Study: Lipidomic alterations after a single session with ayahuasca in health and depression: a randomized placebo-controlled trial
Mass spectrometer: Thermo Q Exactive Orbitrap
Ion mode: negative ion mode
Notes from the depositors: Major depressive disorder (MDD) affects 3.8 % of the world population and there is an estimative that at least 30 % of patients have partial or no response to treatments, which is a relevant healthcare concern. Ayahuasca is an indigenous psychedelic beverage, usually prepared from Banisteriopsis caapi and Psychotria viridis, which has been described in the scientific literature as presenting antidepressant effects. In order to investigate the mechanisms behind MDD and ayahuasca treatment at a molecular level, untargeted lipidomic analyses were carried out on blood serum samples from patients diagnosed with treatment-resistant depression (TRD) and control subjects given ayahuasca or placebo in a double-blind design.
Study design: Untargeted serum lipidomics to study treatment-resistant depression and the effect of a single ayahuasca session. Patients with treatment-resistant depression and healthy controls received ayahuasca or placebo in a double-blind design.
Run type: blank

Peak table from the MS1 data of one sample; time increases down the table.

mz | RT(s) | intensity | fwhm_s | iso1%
210.9387 | 5 | 3.8e5 | 6 | -
208.9478 | 5 | 1.2e5 | 7 | -
213.9635 | 5 | 8.1e4 | 6 | -
245.1394 | 5 | 7.1e4 | 9 | -
426.0534 | 6 | 9.6e4 | 7 | -
167.0711 | 6 | 7.0e4 | 9 | -
465.4309 | 7 | 1.1e5 | 4 | -
339.3265 | 7 | 1.1e5 | 4 | -
125.9907 | 7 | 9.0e4 | 4 | -
499.1491 | 8 | 3.6e5 | 13 | -
579.5350 | 8 | 1.1e5 | 3 | -
138.9706 | 8 | 1.0e5 | 11 | -
163.0400 | 8 | 9.3e4 | 6 | -
549.0949 | 8 | 9.0e4 | 5 | -
330.8922 | 8 | 3.8e5 | 6 | -
174.9373 | 8 | 2.8e5 | 6 | -
418.9074 | 8 | 2.3e5 | 6 | -
504.8567 | 8 | 1.8e5 | 8 | -
203.8689 | 8 | 1.2e5 | 9 | -
330.8418 | 8 | 1.0e5 | 5 | -
115.0036 | 8 | 1.0e5 | 12 | -
261.0976 | 8 | 9.0e4 | 5 | -
203.0194 | 8 | 8.7e4 | 15 | -
285.1345 | 8 | 8.6e4 | 4 | -
591.1419 | 8 | 8.2e4 | 4 | -
208.0155 | 8 | 7.6e4 | 5 | -
340.9304 | 9 | 4.2e5 | 5 | -
191.0196 | 9 | 3.1e5 | 6 | -
205.0353 | 9 | 1.5e5 | 9 | -
208.9209 | 9 | 1.1e5 | 4 | -
655.1031 | 9 | 1.1e5 | 6 | -
312.8903 | 9 | 1.1e5 | 5 | -
272.9222 | 9 | 8.9e4 | 5 | -
243.0872 | 9 | 8.0e4 | 11 | -
126.9956 | 9 | 8.0e4 | 9 | -
214.8326 | 10 | 3.1e5 | 18 | -
118.0411 | 10 | 1.2e5 | 15 | -
532.8882 | 10 | 8.5e4 | 17 | -
472.8067 | 10 | 8.4e4 | 4 | -
389.1812 | 10 | 6.7e4 | 4 | -
212.8346 | 11 | 2.8e5 | 15 | -
412.8402 | 11 | 1.3e5 | 12 | -
186.1135 | 11 | 1.2e5 | 16 | -
312.7310 | 11 | 1.2e5 | 26 | -
113.0244 | 11 | 9.9e4 | 7 | -
117.0556 | 11 | 8.1e4 | 7 | -
132.9001 | 11 | 1.6e5 | 10 | -
154.9186 | 11 | 1.0e5 | 5 | -
217.0349 | 11 | 9.8e4 | 11 | -
135.8947 | 12 | 3.2e5 | 11 | -
303.7650 | 12 | 9.7e4 | 10 | -
123.0563 | 12 | 7.7e4 | 6 | -
357.1916 | 13 | 9.6e4 | 26 | -
387.2023 | 13 | 6.6e4 | 3 | -
117.9287 | 13 | 3.0e5 | 13 | -
114.9362 | 13 | 2.1e5 | 30 | -
216.8536 | 13 | 1.3e5 | 6 | -
314.7288 | 13 | 1.3e5 | 20 | -
431.2280 | 13 | 1.2e5 | 5 | -
209.0135 | 13 | 9.8e4 | 14 | -
341.1958 | 13 | 9.3e4 | 6 | -
319.1395 | 13 | 9.0e4 | 6 | -
550.8591 | 13 | 8.9e4 | 4 | -
158.9116 | 13 | 8.0e4 | 8 | -
125.9000 | 14 | 3.2e5 | 4 | -
216.8302 | 14 | 1.4e5 | 13 | -
118.9268 | 14 | 1.3e5 | 11 | -
311.2953 | 14 | 1.0e5 | 14 | -
143.0348 | 14 | 8.9e4 | 6 | -
377.0034 | 14 | 7.7e4 | 4 | -
350.8498 | 14 | 7.7e4 | 23 | -
415.2333 | 14 | 7.6e4 | 7 | -
632.7709 | 14 | 7.4e4 | 7 | -
208.9252 | 15 | 2.9e5 | 18 | -
351.8601 | 15 | 2.4e5 | 16 | -
232.9128 | 15 | 1.8e5 | 12 | -
368.8707 | 15 | 1.5e5 | 8 | -
270.8892 | 15 | 1.0e5 | 19 | -
235.9277 | 15 | 8.8e4 | 7 | -
375.1659 | 15 | 8.7e4 | 14 | -
271.2281 | 15 | 8.6e4 | 5 | -
185.0454 | 15 | 6.9e4 | 6 | -
286.8986 | 16 | 1.5e5 | 12 | -
169.0505 | 16 | 8.0e4 | 10 | -
360.9483 | 16 | 1.4e5 | 20 | -
334.8634 | 16 | 1.2e5 | 21 | -
250.9351 | 16 | 9.7e4 | 14 | -
194.9105 | 16 | 8.4e4 | 7 | -
183.0046 | 16 | 7.9e4 | 24 | -
294.8958 | 16 | 7.8e4 | 23 | -
349.8750 | 17 | 2.0e5 | 18 | -
150.9887 | 17 | 1.1e5 | 27 | -
253.1444 | 17 | 9.7e4 | 18 | -
428.8375 | 18 | 1.8e5 | 19 | -
504.8306 | 18 | 1.2e5 | 18 | -
427.8524 | 18 | 1.0e5 | 17 | -
522.8406 | 19 | 2.9e5 | 19 | 38
388.8795 | 19 | 1.1e5 | 15 | -
449.0975 | 19 | 9.1e4 | 60 | -
199.0526 | 19 | 8.7e4 | 9 | -
